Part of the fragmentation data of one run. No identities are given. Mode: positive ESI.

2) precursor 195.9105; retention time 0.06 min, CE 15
104.9240; 100
108.0505; 56
119.8438; 42
123.9737; 36
133.0891; 59
138.9516; 51
139.9841; 41
141.9014; 56
145.1244; 74
151.8500; 36
153.0809; 77
153.0981; 54
189.8529; 62

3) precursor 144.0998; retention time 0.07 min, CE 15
102.0548; 24
116.9307; 31
128.0549; 41
128.8509; 29
144.1021; 100

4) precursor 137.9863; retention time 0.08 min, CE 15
105.7454; 33
122.2461; 100

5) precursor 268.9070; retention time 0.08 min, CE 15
130.0504; 40
131.9545; 62
132.9053; 29
133.9126; 31
139.8651; 42
141.9161; 40
148.9171; 36
150.9118; 31
151.9028; 42
166.0785; 27
168.9245; 25
181.9581; 27
192.9932; 27
228.8880; 29
230.8760; 42
231.7336; 100
249.8308; 40

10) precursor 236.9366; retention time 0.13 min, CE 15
120.9719; 17
132.9044; 100
133.9016; 33
133.9075; 51
133.9126; 29
134.8907; 30
134.9075; 23
135.9114; 24
137.0885; 19
140.9241; 18
149.9083; 74
150.1833; 18
150.9085; 50
150.9155; 34
151.9197; 69
166.9264; 21
167.9137; 49
168.9250; 36
177.9045; 58
185.9267; 24
195.9049; 18
227.9368; 21

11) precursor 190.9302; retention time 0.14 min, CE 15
132.9043; 100
138.0642; 49
142.7714; 64

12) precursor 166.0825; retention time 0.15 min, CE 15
140.4413; 100
141.0666; 79
150.0201; 75

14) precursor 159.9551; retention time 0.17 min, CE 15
127.8488; 41
140.1729; 100
143.0531; 51
144.0647; 37

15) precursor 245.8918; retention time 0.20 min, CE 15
112.9232; 49
116.9440; 46
132.9023; 55
132.9074; 83
147.9100; 92
149.9077; 59
157.8956; 97
190.9314; 84
198.9202; 97
198.9313; 51
201.1817; 100

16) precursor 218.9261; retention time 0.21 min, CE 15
109.0083; 36
115.0548; 100
116.9520; 52
136.9305; 42
150.9598; 25
151.9176; 27
156.9206; 27
163.9536; 44
198.9891; 27

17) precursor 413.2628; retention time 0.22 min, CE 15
124.0731; 38
187.8283; 58
194.8640; 38
204.8789; 38
227.0527; 59
229.8261; 59
262.1499; 41
264.7953; 44
266.8329; 100
267.8411; 38
289.7772; 38
302.8444; 54
308.7929; 46
309.8340; 67
314.8351; 56
333.8681; 69
344.8062; 62
355.8008; 59
371.1538; 51
378.7510; 36
413.2621; 38

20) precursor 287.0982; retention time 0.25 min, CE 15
128.1708; 35
144.1021; 52
149.9037; 43
150.9130; 28
185.0550; 72
185.8855; 41
189.0538; 29
192.0418; 30
192.8692; 49
198.9263; 32
209.0778; 55
209.8689; 100
211.9265; 25
214.9193; 32
218.9530; 35
225.0762; 33
227.2215; 28
227.8777; 70
228.2696; 30
230.2670; 57
240.8332; 28
283.1889; 51

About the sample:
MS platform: Waters SYNAPT G2-S
